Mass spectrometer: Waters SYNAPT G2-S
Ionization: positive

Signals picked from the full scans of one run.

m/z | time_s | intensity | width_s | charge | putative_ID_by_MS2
763.4818 | 553 | 8.5e3 | 25 | - |
614.8790 | 553 | 8.2e3 | 18 | - |
751.4726 | 553 | 7.3e3 | 21 | - |
681.4407 | 553 | 6.0e3 | 18 | - |
657.4245 | 557 | 5.6e4 | 25 | - |
596.3811 | 557 | 4.7e4 | 16 | - |
752.4829 | 557 | 3.8e4 | 16 | 2 |
640.4063 | 557 | 2.9e4 | 13 | - |
642.3996 | 557 | 1.3e4 | 106 | - |
665.9116 | 557 | 1.2e4 | 18 | 2 |
847.5463 | 557 | 1.1e4 | 26 | - |
636.0650 | 557 | 1.0e4 | 21 | - |
705.4284 | 557 | 8.7e3 | 39 | - |
712.4516 | 557 | 8.6e3 | 43 | - |
649.4193 | 557 | 8.1e3 | 30 | - |
708.4521 | 562 | 4.1e4 | 43 | - |
803.5178 | 562 | 2.1e4 | 38 | - |
825.5267 | 562 | 1.8e4 | 78 | - |
731.4746 | 562 | 1.5e4 | 18 | - |
592.3693 | 562 | 1.3e4 | 21 | - |
738.9570 | 562 | 1.1e4 | 73 | - |
670.0862 | 562 | 1.1e4 | 16 | - |
686.4431 | 566 | 3.4e4 | 25 | - |
781.4987 | 566 | 2.7e4 | 48 | - |
689.4256 | 566 | 1.9e4 | 23 | - |
655.4113 | 566 | 1.7e4 | 30 | - |
736.4571 | 566 | 1.7e4 | 44 | - |
758.4731 | 566 | 1.5e4 | 14 | - |
133.0859 | 566 | 1.4e4 | 96 | - |
647.3983 | 566 | 1.0e4 | 39 | - |
177.1119 | 566 | 8.6e3 | 82 | - |
147.1016 | 566 | 8.5e3 | 74 | - |
191.1275 | 566 | 8.5e3 | 78 | - |
718.7848 | 566 | 8.5e3 | 52 | - |
760.5822 | 566 | 5.9e3 | 21 | - |
524.3687 | 571 | 2.4e6 | 18 | - | LPC 18:0, C26H54NO7P [M+H]+
664.4292 | 571 | 2.5e4 | 18 | - |
832.5321 | 571 | 1.7e4 | 35 | - |
770.4847 | 571 | 1.7e4 | 69 | - |
798.4971 | 571 | 1.5e4 | 44 | - |
814.5137 | 571 | 1.5e4 | 72 | - |
803.5010 | 571 | 1.4e4 | 64 | - |
835.5178 | 571 | 9.9e3 | 30 | - |
821.5110 | 571 | 9.9e3 | 34 | - |
713.4325 | 571 | 9.3e3 | 39 | - |
724.1190 | 571 | 7.4e3 | 39 | - |
737.4705 | 575 | 2.6e4 | 60 | - |
738.4640 | 575 | 2.5e4 | 34 | - |
746.4655 | 575 | 2.4e4 | 21 | 1 |
720.4527 | 575 | 2.4e4 | 43 | - |
775.4883 | 575 | 2.0e4 | 48 | - |
730.4537 | 575 | 2.0e4 | 48 | 2 |
707.4345 | 575 | 2.0e4 | 39 | - |
718.4475 | 575 | 2.0e4 | 51 | 2 |
651.4002 | 575 | 2.0e4 | 39 | - |
806.5031 | 575 | 2.0e4 | 39 | 1 |
732.4560 | 575 | 2.0e4 | 60 | - |
812.5011 | 575 | 1.8e4 | 44 | - |
713.4496 | 575 | 1.8e4 | 48 | - |
777.4880 | 575 | 1.8e4 | 48 | - |
705.4434 | 575 | 1.7e4 | 65 | - |
784.4926 | 575 | 1.7e4 | 26 | - |
841.5209 | 575 | 1.7e4 | 48 | - |
681.4320 | 575 | 1.6e4 | 21 | - |
763.4702 | 575 | 1.6e4 | 30 | - |
653.4062 | 575 | 1.5e4 | 73 | 2 |
794.4949 | 575 | 1.5e4 | 56 | - |
810.5193 | 575 | 1.5e4 | 53 | - |
750.4623 | 575 | 1.5e4 | 69 | - |
719.4444 | 575 | 1.5e4 | 53 | 2 |
843.5300 | 575 | 1.5e4 | 74 | - |
682.9232 | 575 | 1.4e4 | 39 | - |
823.5209 | 575 | 1.4e4 | 39 | - |
657.4112 | 575 | 1.3e4 | 48 | - |
654.4104 | 575 | 1.2e4 | 64 | - |
751.4872 | 575 | 1.2e4 | 69 | - |
745.9653 | 575 | 1.1e4 | 56 | - |
672.9169 | 575 | 1.1e4 | 43 | - |
767.9787 | 575 | 1.0e4 | 56 | - |
709.6382 | 575 | 1.0e4 | 34 | - |
747.8628 | 575 | 1.0e4 | 30 | - |
752.9719 | 575 | 9.6e3 | 65 | - |
741.9601 | 575 | 9.5e3 | 30 | - |
649.4097 | 575 | 9.2e3 | 66 | - |
777.0820 | 575 | 9.1e3 | 46 | - |
785.8892 | 575 | 8.8e3 | 25 | - |
674.4311 | 575 | 8.7e3 | 30 | - |
823.0175 | 575 | 8.3e3 | 30 | - |
738.1312 | 575 | 8.2e3 | 27 | - |
819.0142 | 575 | 7.9e3 | 39 | - |
752.8073 | 575 | 7.7e3 | 53 | - |
767.8129 | 575 | 6.9e3 | 35 | - |
708.6462 | 575 | 6.5e3 | 44 | - |
788.4961 | 580 | 2.7e4 | 39 | - |
741.4612 | 580 | 2.6e4 | 34 | - |
739.4538 | 580 | 2.5e4 | 52 | - |
683.4236 | 580 | 2.5e4 | 39 | - |
723.4546 | 580 | 2.4e4 | 64 | 2 |
778.4879 | 580 | 2.4e4 | 35 | 1 |
712.4415 | 580 | 2.4e4 | 48 | - |
716.4507 | 580 | 2.3e4 | 21 | 2 |
758.4788 | 580 | 2.3e4 | 30 | 1 |
742.4638 | 580 | 2.3e4 | 27 | - |
732.4641 | 580 | 2.3e4 | 26 | - |
740.4681 | 580 | 2.3e4 | 21 | 2 |
761.4785 | 580 | 2.2e4 | 39 | - |
733.4578 | 580 | 2.1e4 | 65 | - |
698.4371 | 580 | 2.1e4 | 55 | - |
691.4304 | 580 | 2.1e4 | 30 | 2 |
721.4483 | 580 | 2.0e4 | 51 | 1 |
766.4886 | 580 | 2.0e4 | 60 | - |
701.4375 | 580 | 2.0e4 | 55 | 2 |
826.5194 | 580 | 2.0e4 | 74 | - |
700.4348 | 580 | 2.0e4 | 39 | - |
749.4727 | 580 | 1.9e4 | 60 | - |
800.4984 | 580 | 1.9e4 | 39 | - |
697.4356 | 580 | 1.9e4 | 53 | 2 |
776.4913 | 580 | 1.9e4 | 60 | - |
796.5055 | 580 | 1.9e4 | 69 | 2 |
660.4115 | 580 | 1.8e4 | 53 | 2 |
805.5029 | 580 | 1.8e4 | 30 | - |
668.4142 | 580 | 1.8e4 | 51 | 1 |
799.5057 | 580 | 1.8e4 | 42 | - |
703.4362 | 580 | 1.8e4 | 34 | - |
804.5103 | 580 | 1.8e4 | 65 | - |
762.4762 | 580 | 1.8e4 | 60 | 2 |
693.4485 | 580 | 1.8e4 | 30 | - |
706.4383 | 580 | 1.8e4 | 48 | - |
690.4374 | 580 | 1.7e4 | 39 | - |
764.4810 | 580 | 1.7e4 | 39 | 2 |
692.4291 | 580 | 1.7e4 | 25 | - |
679.4268 | 580 | 1.7e4 | 39 | - |
787.4973 | 580 | 1.7e4 | 56 | - |
676.4266 | 580 | 1.7e4 | 51 | - |
837.5254 | 580 | 1.7e4 | 48 | 1 |
704.4435 | 580 | 1.7e4 | 30 | - |
675.4240 | 580 | 1.6e4 | 53 | - |
645.3990 | 580 | 1.5e4 | 51 | - |
658.4129 | 580 | 1.5e4 | 55 | - |
830.5194 | 580 | 1.5e4 | 51 | - |
659.4116 | 580 | 1.5e4 | 52 | - |
827.5124 | 580 | 1.5e4 | 43 | - |
644.4006 | 580 | 1.4e4 | 52 | - |
848.5354 | 580 | 1.4e4 | 56 | 1 |
639.3938 | 580 | 1.4e4 | 69 | - |
682.4330 | 580 | 1.4e4 | 43 | - |
844.5282 | 580 | 1.4e4 | 51 | - |
721.2468 | 580 | 1.4e4 | 39 | - |
646.4008 | 580 | 1.3e4 | 46 | - |
813.5142 | 580 | 1.3e4 | 60 | - |
709.9384 | 580 | 1.3e4 | 43 | 2 |
694.9317 | 580 | 1.3e4 | 48 | - |
678.4214 | 580 | 1.3e4 | 27 | - |
754.4597 | 580 | 1.3e4 | 27 | - |
836.5296 | 580 | 1.3e4 | 65 | - |
712.6399 | 580 | 1.2e4 | 48 | - |
635.4011 | 580 | 1.2e4 | 46 | - |
708.7787 | 580 | 1.1e4 | 48 | 3 |
729.9644 | 580 | 1.1e4 | 60 | 2 |
671.4091 | 580 | 1.1e4 | 43 | - |
768.9844 | 580 | 1.1e4 | 25 | - |
709.7706 | 580 | 1.0e4 | 39 | - |
692.7628 | 580 | 1.0e4 | 47 | - |
690.9303 | 580 | 1.0e4 | 34 | - |
720.2572 | 580 | 9.9e3 | 39 | - |
786.5086 | 580 | 9.9e3 | 27 | - |
758.8023 | 580 | 9.8e3 | 43 | - |
692.5924 | 580 | 9.8e3 | 35 | - |
805.0001 | 580 | 9.0e3 | 21 | - |
722.9593 | 580 | 9.0e3 | 76 | - |
736.9531 | 580 | 8.9e3 | 21 | - |
759.2719 | 580 | 8.8e3 | 47 | - |
786.4846 | 580 | 8.8e3 | 34 | - |
714.9418 | 580 | 8.6e3 | 34 | - |
748.1370 | 580 | 8.5e3 | 81 | - |
737.8669 | 580 | 8.4e3 | 39 | - |
744.4511 | 580 | 8.4e3 | 27 | - |
767.2828 | 580 | 8.3e3 | 30 | - |
785.5080 | 580 | 8.3e3 | 43 | - |
796.0066 | 580 | 8.1e3 | 39 | - |
820.5052 | 580 | 7.8e3 | 69 | - |
777.4746 | 580 | 7.6e3 | 39 | - |
744.4846 | 580 | 7.3e3 | 39 | - |
676.0838 | 580 | 7.2e3 | 78 | - |
715.4484 | 584 | 2.3e4 | 53 | - |
685.4256 | 584 | 2.3e4 | 21 | - |
726.4556 | 584 | 2.2e4 | 39 | - |
702.4398 | 584 | 2.1e4 | 18 | - |
719.4557 | 584 | 1.9e4 | 48 | - |
734.4600 | 584 | 1.9e4 | 39 | 2 |
791.4943 | 584 | 1.9e4 | 25 | 1 |
714.4494 | 584 | 1.9e4 | 57 | - |
686.4309 | 584 | 1.9e4 | 16 | 2 |
677.4223 | 584 | 1.8e4 | 30 | - |
757.4756 | 584 | 1.7e4 | 65 | - |
699.4387 | 584 | 1.7e4 | 52 | - |
673.4153 | 584 | 1.6e4 | 52 | - |
688.4275 | 584 | 1.6e4 | 47 | 2 |
770.4926 | 584 | 1.6e4 | 43 | - |
783.4829 | 584 | 1.5e4 | 65 | - |
834.5224 | 584 | 1.4e4 | 48 | - |
698.4276 | 584 | 1.3e4 | 34 | - |
655.4067 | 584 | 1.3e4 | 25 | - |
708.9446 | 584 | 1.2e4 | 46 | - |
751.4772 | 584 | 1.2e4 | 55 | 2 |
702.2653 | 584 | 1.2e4 | 42 | - |
789.9954 | 584 | 1.1e4 | 30 | - |
695.0302 | 584 | 9.9e3 | 34 | - |
763.9818 | 584 | 9.9e3 | 73 | - |
662.4052 | 584 | 9.4e3 | 77 | - |
680.7513 | 584 | 9.2e3 | 91 | - |
744.8600 | 584 | 9.0e3 | 26 | - |
846.5313 | 584 | 8.5e3 | 39 | - |
757.8113 | 584 | 8.5e3 | 26 | - |
771.9852 | 584 | 8.5e3 | 25 | - |
766.9852 | 584 | 8.1e3 | 30 | - |
812.0066 | 584 | 7.9e3 | 35 | - |
733.7921 | 584 | 7.7e3 | 43 | - |
717.8481 | 584 | 6.8e3 | 30 | - |
782.4926 | 588 | 2.2e4 | 60 | - |
744.4691 | 588 | 1.9e4 | 56 | 2 |
755.4769 | 588 | 1.8e4 | 47 | 2 |
745.4683 | 588 | 1.7e4 | 42 | - |
711.4477 | 588 | 1.6e4 | 47 | - |
819.5164 | 588 | 1.5e4 | 60 | 1 |
829.5164 | 588 | 1.5e4 | 34 | - |
828.5271 | 588 | 1.4e4 | 47 | - |
756.6625 | 588 | 1.2e4 | 26 | - |
729.4461 | 588 | 1.2e4 | 35 | - |
663.4086 | 588 | 1.1e4 | 74 | - |
698.0295 | 588 | 1.1e4 | 39 | - |
743.1343 | 588 | 9.9e3 | 25 | 3 |
760.9712 | 588 | 9.8e3 | 81 | - |
697.5938 | 588 | 8.6e3 | 51 | 3 |
698.9380 | 588 | 8.2e3 | 81 | - |
735.0636 | 588 | 8.2e3 | 30 | - |
729.1207 | 588 | 7.7e3 | 47 | - |
773.0873 | 588 | 7.5e3 | 25 | - |
814.5042 | 588 | 7.4e3 | 30 | - |
735.4577 | 593 | 1.7e4 | 43 | - |
807.5148 | 593 | 1.4e4 | 47 | - |
802.5024 | 593 | 1.3e4 | 46 | - |
801.5088 | 593 | 1.2e4 | 72 | - |
831.5253 | 593 | 1.2e4 | 64 | - |
839.5341 | 593 | 1.1e4 | 53 | - |
780.9991 | 593 | 1.1e4 | 30 | - |
751.2944 | 593 | 8.9e3 | 51 | - |
756.4681 | 596 | 1.7e4 | 44 | - |
785.4888 | 596 | 1.6e4 | 77 | - |
689.4317 | 596 | 1.6e4 | 30 | - |
696.4406 | 596 | 1.5e4 | 55 | 2 |
765.4803 | 596 | 1.4e4 | 39 | - |
759.4710 | 596 | 1.4e4 | 48 | 2 |
717.2611 | 596 | 1.4e4 | 17 | - |
707.4526 | 596 | 1.3e4 | 94 | 2 |
795.5106 | 596 | 1.1e4 | 90 | - |
823.5116 | 596 | 1.1e4 | 42 | - |
714.4412 | 596 | 1.1e4 | 30 | 3 |
726.0599 | 596 | 1.1e4 | 42 | - |
726.8578 | 596 | 1.1e4 | 25 | - |
727.2497 | 596 | 1.1e4 | 26 | - |
697.8318 | 596 | 9.9e3 | 18 | - |
718.2467 | 596 | 9.5e3 | 30 | - |
733.4739 | 596 | 9.5e3 | 53 | - |
765.0756 | 596 | 9.5e3 | 43 | - |
665.7467 | 596 | 9.4e3 | 30 | - |
704.4573 | 596 | 9.1e3 | 51 | - |
764.0833 | 596 | 9.1e3 | 38 | - |
704.9362 | 596 | 9.0e3 | 18 | - |
678.4387 | 596 | 8.9e3 | 56 | - |
704.7713 | 596 | 8.8e3 | 18 | - |
773.4990 | 596 | 8.7e3 | 54 | - |
746.4718 | 601 | 1.6e4 | 26 | - |
671.4199 | 601 | 1.4e4 | 39 | - |
822.5166 | 601 | 1.2e4 | 55 | - |
715.4573 | 601 | 1.2e4 | 30 | - |
783.4970 | 601 | 1.2e4 | 30 | - |
805.5122 | 601 | 1.1e4 | 30 | - |
729.8556 | 601 | 1.0e4 | 30 | - |
775.6934 | 601 | 7.8e3 | 47 | - |
718.0491 | 601 | 7.7e3 | 35 | - |
768.6954 | 601 | 6.8e3 | 30 | - |
674.4178 | 605 | 1.6e4 | 51 | - |
662.4163 | 605 | 1.0e4 | 50 | - |
736.9717 | 605 | 8.8e3 | 21 | - |
774.9861 | 605 | 7.7e3 | 47 | - |
702.4315 | 605 | 7.7e3 | 59 | - |
758.0813 | 605 | 7.4e3 | 16 | - |
847.5414 | 605 | 7.1e3 | 25 | - |
697.2666 | 605 | 6.7e3 | 50 | - |
788.6145 | 605 | 6.6e3 | 54 | - |
784.5012 | 610 | 1.4e4 | 54 | - |
700.4415 | 610 | 1.4e4 | 64 | - |
763.4853 | 610 | 1.3e4 | 76 | - |
691.4364 | 610 | 1.3e4 | 21 | - |
758.8777 | 610 | 9.5e3 | 25 | - |
750.2664 | 610 | 9.0e3 | 42 | - |
792.5073 | 610 | 9.0e3 | 59 | - |
791.2928 | 610 | 8.5e3 | 39 | - |
767.8800 | 610 | 8.5e3 | 21 | - |
720.0595 | 610 | 8.4e3 | 16 | - |
775.3020 | 610 | 7.5e3 | 63 | - |
770.8784 | 610 | 7.2e3 | 38 | - |
835.5356 | 610 | 7.1e3 | 38 | - |
762.0747 | 610 | 7.0e3 | 26 | - |
826.0203 | 610 | 7.0e3 | 30 | - |
770.0870 | 610 | 6.9e3 | 26 | - |
711.8463 | 610 | 6.1e3 | 17 | - |
683.4403 | 610 | 5.9e3 | 55 | - |
638.3990 | 610 | 5.9e3 | 26 | - |
727.4682 | 614 | 1.1e4 | 50 | - |
715.9503 | 614 | 9.1e3 | 52 | - |
740.6692 | 614 | 7.6e3 | 50 | - |
753.2668 | 614 | 7.3e3 | 45 | - |
702.4503 | 617 | 1.4e4 | 21 | - |
768.4853 | 617 | 1.2e4 | 37 | - |
703.4441 | 617 | 9.7e3 | 62 | - |
754.4877 | 617 | 9.2e3 | 94 | - |
770.6825 | 617 | 8.6e3 | 25 | - |
816.5242 | 617 | 7.7e3 | 67 | - |
705.4544 | 617 | 7.4e3 | 38 | - |
731.2711 | 617 | 6.6e3 | 16 | - |
656.4173 | 617 | 6.2e3 | 47 | - |
693.4393 | 622 | 1.2e4 | 42 | 2 |
813.5228 | 622 | 1.0e4 | 54 | - |
687.4277 | 622 | 9.8e3 | 26 | - |
667.4235 | 622 | 8.7e3 | 62 | - |
725.4555 | 622 | 8.7e3 | 84 | - |
686.4286 | 622 | 8.0e3 | 29 | - |
732.6580 | 622 | 7.2e3 | 21 | - |
723.8515 | 622 | 6.9e3 | 21 | - |
672.9200 | 622 | 6.8e3 | 33 | - |
722.8611 | 622 | 6.7e3 | 35 | - |
734.6655 | 622 | 6.5e3 | 22 | - |
782.0949 | 622 | 6.5e3 | 17 | - |
747.4823 | 622 | 6.2e3 | 51 | - |
731.6664 | 622 | 6.2e3 | 17 | - |
786.5058 | 622 | 6.0e3 | 63 | - |
687.5892 | 622 | 5.4e3 | 17 | - |
703.7749 | 622 | 5.3e3 | 26 | - |
735.4636 | 626 | 1.1e4 | 45 | - |
692.4399 | 626 | 9.8e3 | 34 | - |
693.4460 | 626 | 9.5e3 | 88 | - |
747.4593 | 626 | 8.6e3 | 21 | - |
718.4605 | 626 | 8.4e3 | 46 | - |
752.8767 | 626 | 8.4e3 | 21 | - |
647.4065 | 626 | 7.9e3 | 29 | - |
743.2805 | 626 | 7.3e3 | 42 | - |
756.4912 | 626 | 6.8e3 | 67 | - |
761.8807 | 626 | 6.8e3 | 29 | - |
706.4527 | 626 | 6.6e3 | 47 | - |
706.2415 | 626 | 5.8e3 | 21 | - |
677.0224 | 626 | 5.6e3 | 21 | - |
759.4935 | 626 | 5.3e3 | 67 | - |
773.4893 | 631 | 1.4e4 | 43 | - |
734.4713 | 631 | 1.3e4 | 24 | - |
675.4255 | 631 | 1.0e4 | 46 | - |
760.4890 | 631 | 8.5e3 | 58 | - |
660.4236 | 631 | 6.9e3 | 29 | - |
744.2673 | 631 | 6.6e3 | 21 | - |
706.0447 | 631 | 5.7e3 | 21 | - |
675.2449 | 631 | 5.2e3 | 46 | - |
763.6895 | 631 | 5.2e3 | 21 | - |
655.4213 | 631 | 5.0e3 | 38 | - |
680.2536 | 631 | 5.0e3 | 55 | - |
755.2834 | 631 | 4.9e3 | 17 | - |
785.2918 | 631 | 4.7e3 | 24 | - |
721.6126 | 631 | 4.4e3 | 41 | - |
725.4675 | 635 | 9.6e3 | 46 | - |
775.4967 | 635 | 8.5e3 | 59 | - |
764.4863 | 635 | 7.5e3 | 34 | - |
745.4839 | 635 | 6.7e3 | 62 | - |
707.2648 | 635 | 6.1e3 | 16 | - |
704.2679 | 635 | 5.6e3 | 50 | - |
725.8673 | 635 | 5.3e3 | 24 | - |
730.9608 | 635 | 5.1e3 | 16 | - |
714.1131 | 635 | 4.5e3 | 33 | - |
767.2874 | 635 | 4.4e3 | 24 | - |
709.0489 | 635 | 4.3e3 | 38 | - |
692.2580 | 635 | 3.7e3 | 79 | - |
695.4512 | 639 | 8.4e3 | 63 | - |
733.4811 | 639 | 7.3e3 | 17 | - |
841.5326 | 639 | 7.1e3 | 38 | - |
725.6644 | 639 | 6.9e3 | 17 | - |
755.8769 | 639 | 6.5e3 | 21 | - |
678.4312 | 639 | 6.2e3 | 46 | - |
783.9060 | 639 | 6.2e3 | 16 | - |
754.6841 | 639 | 6.0e3 | 38 | - |
737.9670 | 639 | 5.6e3 | 29 | 2 |
755.6798 | 639 | 5.5e3 | 21 | - |
687.4482 | 639 | 5.4e3 | 24 | - |
756.0716 | 639 | 5.3e3 | 24 | - |
729.8557 | 639 | 5.2e3 | 24 | - |
720.0609 | 639 | 5.1e3 | 34 | - |
776.2887 | 639 | 5.1e3 | 29 | - |
708.6484 | 639 | 5.0e3 | 21 | - |
717.8483 | 639 | 4.8e3 | 21 | - |
665.4209 | 643 | 5.1e3 | 50 | - |
676.4341 | 643 | 5.0e3 | 45 | - |
776.0929 | 643 | 5.0e3 | 29 | - |
